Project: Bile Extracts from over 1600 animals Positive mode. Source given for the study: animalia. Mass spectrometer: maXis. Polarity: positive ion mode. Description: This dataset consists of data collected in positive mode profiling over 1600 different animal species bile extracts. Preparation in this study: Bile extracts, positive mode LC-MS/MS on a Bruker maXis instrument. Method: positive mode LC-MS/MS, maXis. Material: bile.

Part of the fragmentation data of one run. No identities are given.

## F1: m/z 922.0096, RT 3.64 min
123.1162 7
269.1368 7
297.1245 5
920.0168 6
922.0202 100

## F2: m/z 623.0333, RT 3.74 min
204.9736 4
269.9380 4
287.9484 4
289.9415 8
290.9292 6
291.9426 6
329.9569 4
331.9535 12
333.9445 4
349.9649 4
351.9604 9
353.9555 5
373.9668 5
391.9738 4
393.9708 23
395.9681 5
413.9746 17
415.9699 12
455.9862 19
457.9840 5
475.9935 19
477.9890 36
478.9880 6
540.0052 100
541.0101 11
558.0174 32
559.0257 5
623.0311 89

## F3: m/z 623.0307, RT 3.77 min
125.9920 5
269.9394 5
287.9497 5
289.9470 7
290.9302 4
291.9388 4
309.9527 5
329.9598 4
331.9542 13
349.9624 4
351.9591 9
353.9527 4
373.9648 5
391.9739 4
393.9715 22
413.9746 18
415.9721 16
416.9613 4
455.9851 20
457.9845 7
475.9913 21
477.9904 37
478.9857 5
540.0071 100
541.0104 14
558.0171 34
559.0157 5
623.0305 90

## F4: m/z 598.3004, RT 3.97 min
148.0051 5
150.0016 4
163.1274 4
165.0976 4
175.0192 4
184.0321 5
184.0731 100
185.0716 22
188.0914 4
199.1403 5
221.0973 4
278.1180 4
281.1020 4
281.1453 6
293.1040 4
377.9847 4
424.1099 4
491.5964 4
524.2759 5
542.2302 4
542.2878 12
572.2477 4
579.2766 4
596.2643 5

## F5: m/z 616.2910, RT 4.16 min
160.9947 3
169.9729 5
176.0671 3
184.0724 10
185.0793 4
226.0150 8
227.0170 3
266.1150 4
269.9509 3
337.2439 3
393.1898 4
539.9935 4
558.2081 3
558.2465 4
562.0186 3
592.1966 4
613.3018 5
614.2524 6
614.3349 3
616.2892 100

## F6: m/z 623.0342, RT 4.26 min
125.9926 5
245.9403 5
269.9348 5
287.9482 7
289.9442 9
290.9272 5
291.9415 4
309.9531 5
329.9550 4
331.9497 14
351.9576 10
352.9461 5
353.9529 6
371.9669 5
373.9613 4
393.9677 23
395.9643 4
413.9749 16
415.9699 13
455.9882 19
457.9854 7
475.9946 22
477.9886 40
478.9868 6
540.0062 100
541.0103 14
558.0184 38
623.0305 90

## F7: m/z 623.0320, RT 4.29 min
125.9920 4
269.9352 4
287.9452 4
289.9431 9
290.9247 5
309.9525 4
311.9495 5
331.9551 14
333.9478 5
351.9555 9
373.9618 5
393.9703 26
395.9702 4
413.9773 18
415.9702 16
455.9878 20
457.9830 6
475.9919 21
477.9882 41
478.9847 6
540.0059 100
541.0087 12
558.0175 34
559.0182 5
623.0297 100

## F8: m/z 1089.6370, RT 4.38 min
253.1931 4
337.2373 6
338.2555 4
462.2634 58
463.2682 17
464.2653 5
480.2743 37
481.2762 8
498.2855 27
499.2929 7
500.2811 6
502.2985 38
503.2906 9
504.3040 5
516.3000 38
517.3031 10
520.2276 11
520.3073 100
521.3129 32
522.3128 15
538.3204 40
539.3270 15
540.3235 5
556.3289 54
557.3283 13
558.3297 6
574.3353 17
575.3354 7

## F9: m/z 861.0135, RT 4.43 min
126.0200 3
236.0627 4
253.1944 5
254.2006 2
264.0890 6
321.2576 2
322.2518 2
377.2822 3
395.2881 2
502.1560 2
502.2999 43
503.2998 13
504.3063 6
520.3077 100
521.3134 34
522.3077 11
523.3268 2
538.3197 39
539.3203 16
540.3160 4
556.3289 49
557.3307 17
558.2992 3
558.3365 4
559.3224 2
574.3354 24
575.3401 9
576.3397 3

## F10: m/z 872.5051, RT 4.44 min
236.0599 3
253.1929 5
264.0841 3
377.2767 4
502.3008 28
503.3029 13
504.2939 4
520.3087 68
521.3063 24
522.3065 7
538.3243 30
539.2778 3
539.3239 5
540.3163 3
542.2912 6
556.3259 31
557.3315 7
558.3294 5
560.3028 6
561.3076 6
574.3337 8
575.3413 9
578.3126 23
579.3145 10
580.2910 3
596.3250 100
597.3257 40
598.3283 11

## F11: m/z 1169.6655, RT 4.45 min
502.2967 2
520.3160 7
521.3087 3
538.3326 2
540.2968 1
556.3286 15
557.3379 6
558.3435 3
560.3000 1
574.3381 14
575.3447 6
576.3314 4
578.3123 9
579.3147 3
591.3673 3
592.3759 2
596.0740 2
596.1264 2
596.3237 100
597.3273 30
598.2366 1
598.3265 9
599.3256 2
618.2990 2
1147.6824 2
1148.7009 1
1149.6664 1
1169.6576 9

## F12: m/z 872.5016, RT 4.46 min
236.0595 7
502.2937 36
503.2856 7
503.3478 5
520.3059 54
521.2407 5
521.3077 20
522.3121 9
538.2059 5
538.3170 21
539.3022 8
540.3328 6
542.2801 5
556.3165 24
557.2954 5
557.3347 13
558.3317 5
560.3138 11
561.3018 8
574.3462 14
575.3395 5
578.3124 31
596.3260 100
597.2628 9
597.3378 33
598.3271 12
612.2913 8
618.3057 11

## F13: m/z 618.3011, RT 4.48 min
226.0121 4
267.9426 5
287.9459 5
289.9441 6
290.9285 4
291.9381 4
309.9489 5
311.9431 4
329.9594 4
331.9515 12
333.9485 7
339.2644 4
351.9542 7
353.9459 6
354.9358 4
373.9679 6
393.9725 23
395.9678 5
413.9762 12
415.9674 13
455.9841 20
457.9843 7
475.9925 25
477.9887 37
540.0059 100
558.0110 31
616.2871 4
618.3057 66

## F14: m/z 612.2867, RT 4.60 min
162.0272 6
163.9711 6
195.0099 3
256.0245 6
272.1794 3
321.1489 4
324.1860 3
538.2075 3
542.2910 3
556.2486 5
574.2324 3
592.2729 6
594.2529 8
594.2833 9
595.2780 5
610.1650 4
610.2654 28
612.2859 100

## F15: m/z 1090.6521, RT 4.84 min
126.0278 3
184.0637 2
201.1641 3
236.0579 3
264.0934 4
323.2713 2
340.1706 3
504.3152 20
505.3107 12
518.3118 4
519.3040 2
522.3256 100
523.1884 3
523.3306 30
524.3246 9
525.3260 4
536.3269 3
538.3344 4
540.3334 45
541.2243 3
541.3356 20
555.2966 5
558.2760 3
558.3408 10
559.3453 6
560.2858 3
580.3295 5
602.3101 4

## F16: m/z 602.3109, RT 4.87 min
169.9827 3
184.0732 2
225.9985 3
226.0147 3
227.0055 2
228.0097 2
335.1918 1
347.1506 1
427.0102 1
566.3085 1
567.2821 2
582.3110 1
584.2295 1
596.2822 2
600.2875 14
602.3096 100

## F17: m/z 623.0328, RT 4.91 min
125.9920 3
245.9353 4
269.9367 5
287.9486 5
289.9421 8
290.9260 3
309.9489 3
311.9482 4
329.9564 5
331.9529 13
333.9493 3
351.9571 10
353.9544 4
373.9673 5
393.9698 23
395.9700 3
413.9744 13
415.9717 14
455.9880 19
457.9845 8
475.9937 22
477.9885 39
478.9839 4
540.0056 100
541.0125 11
558.0173 32
559.0209 4
623.0328 88

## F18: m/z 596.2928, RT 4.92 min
132.1085 1
148.0058 3
226.0171 1
238.0087 2
256.0191 11
257.0168 3
274.0230 1
310.1763 1
504.2240 1
505.2527 1
522.2098 1
522.2570 4
523.1695 1
540.2827 3
541.2711 2
542.2709 1
544.3148 1
545.3242 1
558.2861 3
559.2944 1
560.1866 1
560.2744 4
561.2808 1
578.1390 1
578.2775 8
579.2845 3
580.2757 1
596.2936 100

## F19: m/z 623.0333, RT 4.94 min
245.9387 4
269.9351 4
287.9499 6
289.9438 7
290.9234 5
291.9435 5
311.9475 4
329.9590 4
331.9505 12
333.9514 4
351.9626 10
352.9465 6
353.9517 5
373.9670 5
393.9699 20
413.9743 16
414.9684 4
415.9711 15
455.9867 21
457.9820 7
475.9928 21
477.9876 40
478.9818 5
540.0056 98
541.0067 12
558.0175 31
559.0211 5
623.0318 100

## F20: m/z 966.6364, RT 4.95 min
126.0234 5
201.1628 1
236.0582 5
264.0914 2
323.2700 2
379.3059 4
380.3030 2
397.3014 2
502.2978 13
503.2984 4
504.3135 35
505.3170 12
506.3059 2
520.3074 12
521.3143 3
522.2106 4
522.3228 100
523.3260 38
524.3283 8
525.3172 2
538.3267 3
540.3338 18
541.3394 7
542.3320 2
558.2792 3
558.3442 19
559.3572 7
560.3478 3

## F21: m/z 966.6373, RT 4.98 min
104.0847 5
104.1099 7
126.0258 6
237.0635 5
256.2119 5
264.0950 5
380.3015 5
489.3150 5
502.2508 7
502.2959 30
503.3002 8
504.3123 47
505.3187 14
506.3289 6
520.3192 15
521.2960 6
522.2371 12
522.3224 100
523.3267 39
524.3164 5
540.2155 7
540.3344 26
541.2842 6
541.3456 8
558.3501 14
560.2768 5
602.2951 8
602.3240 11

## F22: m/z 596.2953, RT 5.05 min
107.0841 4
126.0243 4
148.0064 19
151.0703 3
173.9911 3
203.1356 3
238.0005 4
256.0157 22
307.1780 4
367.1853 3
522.2750 3
524.2991 5
537.3190 3
540.2786 4
542.2971 4
543.3070 5
558.2573 6
558.3000 7
559.2523 5
560.2867 5
576.2773 14
578.2932 9
579.2341 4
579.2932 4
594.1537 5
594.2219 16
594.2772 63
596.2914 100

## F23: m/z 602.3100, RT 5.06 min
112.0833 2
169.9801 6
184.0702 5
187.9919 2
195.9644 5
199.1455 3
226.0111 11
228.0091 3
292.1703 3
414.1612 2
491.1316 2
563.2480 4
597.3161 3
598.2969 4
599.2650 3
600.2988 55
602.3087 100

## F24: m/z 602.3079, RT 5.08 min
97.0571 4
99.9896 4
138.0202 4
154.0918 4
169.9841 6
175.9980 5
184.0675 6
226.0102 10
283.2411 4
287.1254 7
300.0299 4
327.0748 4
383.1701 4
523.2646 4
542.2565 4
581.4716 4
600.2238 7
600.2875 31
600.3801 4
602.3109 100

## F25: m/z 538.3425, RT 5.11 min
104.0993 16
104.1111 19
107.0887 10
125.0007 13
125.9925 5
126.0252 12
159.1187 6
173.1361 8
184.0747 100
185.0680 5
185.0841 6
190.0575 5
190.1577 7
201.1667 5
215.1783 9
222.0505 6
227.1800 5
229.1990 6
236.0602 8
248.0893 7
253.1759 6
255.2098 8
265.0701 7
300.2086 7
322.2598 9
337.2628 6
502.2729 6
522.3303 6

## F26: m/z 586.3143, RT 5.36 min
151.1136 4
167.1121 6
184.0732 31
313.1659 4
370.9446 4
407.1644 4
437.2000 8
558.0031 7
566.2951 4
570.3524 4
584.2980 14
586.3164 100

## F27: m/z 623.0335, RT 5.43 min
125.9919 5
274.9380 5
287.9481 5
289.9411 10
290.9283 5
329.9582 6
331.9517 16
333.9502 5
351.9592 10
352.9447 5
353.9519 6
373.9648 6
393.9688 29
395.9703 6
413.9741 19
415.9724 18
416.9565 5
455.9867 27
457.9843 7
475.9925 23
477.9880 51
478.9788 6
540.0056 100
541.0077 13
558.0174 42
559.0200 6
602.0099 5
623.0322 97

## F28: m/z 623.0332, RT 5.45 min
204.9767 4
248.9807 4
269.9384 4
289.9406 7
290.9300 6
291.9370 5
329.9564 5
331.9539 14
333.9463 4
351.9558 8
352.9456 4
353.9492 6
373.9625 4
393.9710 23
395.9648 6
413.9737 14
415.9709 15
416.9564 5
455.9859 22
457.9832 6
475.9897 21
477.9886 36
478.9867 5
540.0051 100
541.0121 11
558.0176 34
559.0182 4
623.0322 83

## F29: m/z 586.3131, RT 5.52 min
127.0920 3
136.0766 2
168.9692 3
170.0666 2
184.0719 11
221.1543 4
357.1306 2
568.3090 3
569.3038 4
584.3173 4
586.3138 100

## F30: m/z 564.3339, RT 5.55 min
133.1041 6
135.0038 5
148.0040 100
178.0386 6
184.0722 38
185.0742 15
219.1732 6
287.0609 6
300.1553 7
337.1004 8
404.2890 6
505.2396 6
528.2388 15
528.3147 70
529.3121 38
530.3170 16
546.3066 13
547.3192 6
562.2848 9

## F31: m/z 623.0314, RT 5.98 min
184.0748 8
269.9332 6
289.9459 8
292.9295 4
329.9579 6
331.9546 9
333.9488 7
351.9579 9
352.9387 6
353.9524 5
354.9388 5
373.9681 6
393.9691 26
395.9677 5
411.9860 4
413.9778 18
415.9761 12
455.9880 23
457.9832 10
475.9899 23
477.9897 47
478.9873 8
539.8963 5
540.0053 100
541.0128 13
558.0161 37
559.0242 7
623.0341 97

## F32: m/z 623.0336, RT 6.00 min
125.9933 4
184.0754 7
204.9759 4
269.9388 4
289.9441 8
290.9302 5
311.9495 4
331.9530 11
333.9505 4
349.9694 4
351.9577 9
352.9437 4
353.9573 4
373.9656 5
391.9780 5
393.9705 25
395.9684 5
413.9783 14
415.9771 11
455.9919 17
457.9834 6
475.9872 21
477.9885 34
478.9870 6
540.0059 100
541.0061 12
558.0155 29
623.0302 73

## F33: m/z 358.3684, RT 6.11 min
106.0915 9
109.0863 5
109.1058 4
119.0558 4
165.1017 4
184.0754 4
205.1521 6
324.3598 6
340.3530 23
341.3583 9
358.3639 100

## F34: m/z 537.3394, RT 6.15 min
149.0847 3
153.0876 4
171.1066 3
184.0737 17
213.0065 3
283.1295 4
421.1948 3
535.3576 3
537.3360 100

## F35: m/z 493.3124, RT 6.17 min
97.0706 3
104.1125 4
127.0402 4
130.0204 5
133.0671 3
143.0083 3
176.0697 3
184.0348 6
184.0745 44
261.0384 3
273.2035 4
419.1698 4
432.1787 4
490.8639 4
491.3000 4
493.3094 100

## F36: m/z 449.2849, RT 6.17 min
140.0592 5
146.0631 6
169.0408 6
184.0779 26
188.0704 5
206.0490 6
216.9712 7
240.0233 6
252.2672 6
264.1663 6
315.1707 7
365.1576 7
419.1404 6
449.2888 100

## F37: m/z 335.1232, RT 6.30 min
124.9987 4
144.9951 4
215.0550 4
271.0896 10
291.0960 4
333.1623 6
333.2403 4
335.1214 100

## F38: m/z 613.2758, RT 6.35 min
107.0868 2
132.9855 2
151.0511 2
177.1176 2
184.0766 21
185.0743 3
219.0600 2
280.9543 2
301.1395 34
302.1431 3
334.9940 2
335.1239 100
336.1277 28
337.1208 4

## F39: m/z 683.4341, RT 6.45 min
121.0454 1
149.1019 1
157.0696 1
165.0887 1
184.0731 11
215.0867 1
311.2929 1
331.2241 1
333.2364 1
375.2577 4
376.2363 1
377.0947 1
487.2425 1
487.2820 2
489.2873 1
505.3329 1
508.1031 1
597.3315 1
625.3126 1
629.3317 1
681.4106 2
683.4324 100

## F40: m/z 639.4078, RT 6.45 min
144.0680 1
147.0840 1
168.9544 1
184.0715 12
185.0743 1
197.0484 1
204.0816 1
215.0939 1
247.1635 1
248.2149 1
250.1137 1
261.1788 1
264.2691 1
288.1508 1
327.2237 1
331.2190 9
332.2377 1
333.2433 2
335.1252 2
375.1899 1
375.2170 1
375.2583 1
391.1729 1
553.3027 2
554.2849 1
637.3649 1
637.4060 1
639.4058 100

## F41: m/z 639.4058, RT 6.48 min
184.0735 35
185.0814 3
186.0783 1
191.0914 1
205.0415 1
205.0857 1
243.1212 1
307.1828 1
317.2402 1
328.2257 1
331.1628 3
331.2218 37
332.2236 7
333.2340 4
335.1089 2
335.1312 2
349.2167 1
372.1068 1
375.2491 2
408.1997 1
482.3658 1
502.4140 1
554.2925 2
639.4041 100

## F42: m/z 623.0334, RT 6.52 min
184.0741 44
267.9362 4
269.9396 4
283.0211 8
289.9429 11
290.9263 4
291.9368 7
311.9550 4
331.9545 16
333.9477 5
349.9651 5
351.9635 7
353.9551 6
391.9788 4
393.9692 20
395.9668 12
411.9769 5
413.9774 16
415.9708 18
455.9848 27
457.9835 8
475.9926 30
477.9889 38
540.0089 100
541.0110 8
558.0203 33
559.0091 6
623.0312 93

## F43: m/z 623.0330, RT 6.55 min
125.9941 6
184.0737 11
204.9740 5
269.9430 5
283.0175 5
287.9508 7
289.9430 8
290.9312 6
291.9362 5
331.9529 18
333.9465 6
351.9557 10
353.9492 6
373.9642 7
393.9695 27
395.9644 5
411.9726 5
413.9735 15
415.9744 18
455.9864 28
457.9806 10
475.9933 22
477.9893 47
478.9810 5
540.0072 95
541.0064 11
558.0184 38
623.0314 100

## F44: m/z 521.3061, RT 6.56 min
98.9855 4
104.1114 17
110.1024 4
125.0020 8
134.0684 4
170.0519 4
184.0145 4
184.0724 100
185.0635 4
207.0031 4
258.1151 5
341.3018 5
379.2144 4
506.3723 4
518.3587 4
519.1807 4
519.2638 5
519.3301 4
521.3063 49

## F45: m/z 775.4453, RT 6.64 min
159.0096 35
160.0133 3
161.0043 2
184.0758 2
263.1974 6
313.1795 43
314.1839 7
315.1814 3
399.2158 100
400.1281 1
400.2180 24
401.2182 7

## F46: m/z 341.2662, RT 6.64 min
149.1322 5
184.0743 13
190.9662 9
266.1257 6
313.9210 5
339.2228 5
341.2646 100

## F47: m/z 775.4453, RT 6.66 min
159.0102 34
159.9764 1
160.0147 2
161.0099 2
184.0714 12
185.0789 4
216.1008 1
263.1994 11
312.1749 1
313.0804 1
313.1796 39
314.1349 1
314.1857 8
315.1764 1
399.0807 2
399.1068 3
399.2148 100
400.2224 23
401.2092 5
402.2250 1
403.2856 1

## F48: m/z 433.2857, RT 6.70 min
139.0302 6
147.0846 7
155.0328 10
173.1368 6
179.1109 7
184.0747 11
221.1273 5
264.2675 6
281.1729 8
286.2295 7
320.1360 7
433.2902 100

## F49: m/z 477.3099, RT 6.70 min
104.1095 9
149.0212 5
177.0923 8
184.0656 5
240.1729 7
281.1594 5
415.0144 6
477.3158 100

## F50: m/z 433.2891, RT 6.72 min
111.1171 7
174.0910 6
184.0726 14
215.1845 7
291.0274 6
293.1437 11
321.0966 7
415.3420 7
433.2906 100

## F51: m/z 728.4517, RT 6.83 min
146.9817 30
184.0730 23
267.1431 17
285.0991 5
289.0977 5
289.1381 12
333.1990 5
347.2529 5
399.2176 6
413.1263 5
441.2411 12
523.3950 8
542.4841 16
543.4424 9
543.5082 5
545.2484 9
545.3765 100
546.3830 50
547.3855 14
666.4698 15
667.3781 6
667.4644 5
669.2822 7
669.3768 54
670.2879 7
670.3759 25
671.3644 8
725.5881 5
